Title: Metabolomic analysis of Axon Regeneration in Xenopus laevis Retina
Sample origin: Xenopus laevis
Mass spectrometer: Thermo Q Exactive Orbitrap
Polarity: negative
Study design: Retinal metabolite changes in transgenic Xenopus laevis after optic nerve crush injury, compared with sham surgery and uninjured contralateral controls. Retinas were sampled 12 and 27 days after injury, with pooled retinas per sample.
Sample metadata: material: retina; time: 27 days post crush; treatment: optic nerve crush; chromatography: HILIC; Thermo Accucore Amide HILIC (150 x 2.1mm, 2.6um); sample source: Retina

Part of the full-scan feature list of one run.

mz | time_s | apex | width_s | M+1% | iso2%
203.7986 | 92 | 1.4e4 | 13 | - | -
143.8641 | 92 | 1.4e4 | 14 | - | -
218.8168 | 92 | 1.2e4 | 16 | - | -
231.9315 | 92 | 1.1e4 | 14 | - | -
251.8459 | 92 | 1.0e4 | 15 | - | -
188.8940 | 92 | 9.5e3 | 7 | - | -
135.9699 | 92 | 8.6e3 | 5 | - | -
110.9746 | 92 | 8.3e3 | 19 | - | -
159.8685 | 92 | 8.0e3 | 13 | - | -
220.8342 | 92 | 6.9e3 | 17 | - | -
213.9162 | 92 | 5.9e3 | 8 | - | -
247.8924 | 92 | 5.7e3 | 5 | - | -
242.8959 | 92 | 4.5e3 | 12 | - | -
265.8773 | 92 | 4.2e3 | 9 | - | -
189.8644 | 92 | 4.2e3 | 12 | - | -
170.8833 | 92 | 3.9e3 | 14 | - | -
187.8554 | 92 | 3.4e3 | 7 | - | -
209.9186 | 92 | 2.8e3 | 14 | - | -
134.8673 | 92 | 2.7e3 | 8 | - | -
234.8556 | 92 | 2.6e3 | 9 | - | -
237.0878 | 92 | 2.4e3 | 46 | - | -
217.8738 | 92 | 2.4e3 | 15 | - | -
235.0774 | 92 | 2.3e3 | 6 | - | -
342.8235 | 92 | 2.2e3 | 10 | - | -
244.8968 | 92 | 2.0e3 | 13 | - | -
253.8429 | 92 | 2.0e3 | 14 | - | -
250.8841 | 92 | 1.8e3 | 6 | - | -
246.8950 | 92 | 1.5e3 | 14 | - | -
114.0163 | 93 | 3.8e4 | 7 | - | -
213.8827 | 93 | 1.5e4 | 16 | - | -
220.8139 | 93 | 1.3e4 | 17 | - | -
277.1307 | 93 | 1.0e4 | 13 | - | -
168.8862 | 93 | 9.8e3 | 18 | - | -
228.8208 | 93 | 3.6e3 | 19 | - | -
124.8900 | 93 | 3.0e3 | 8 | - | -
87.7161 | 93 | 2.9e3 | 15 | - | -
161.8841 | 93 | 2.7e3 | 7 | - | -
178.8332 | 93 | 2.7e3 | 16 | - | -
163.8719 | 93 | 2.5e3 | 22 | - | -
156.0558 | 93 | 2.3e3 | 13 | - | -
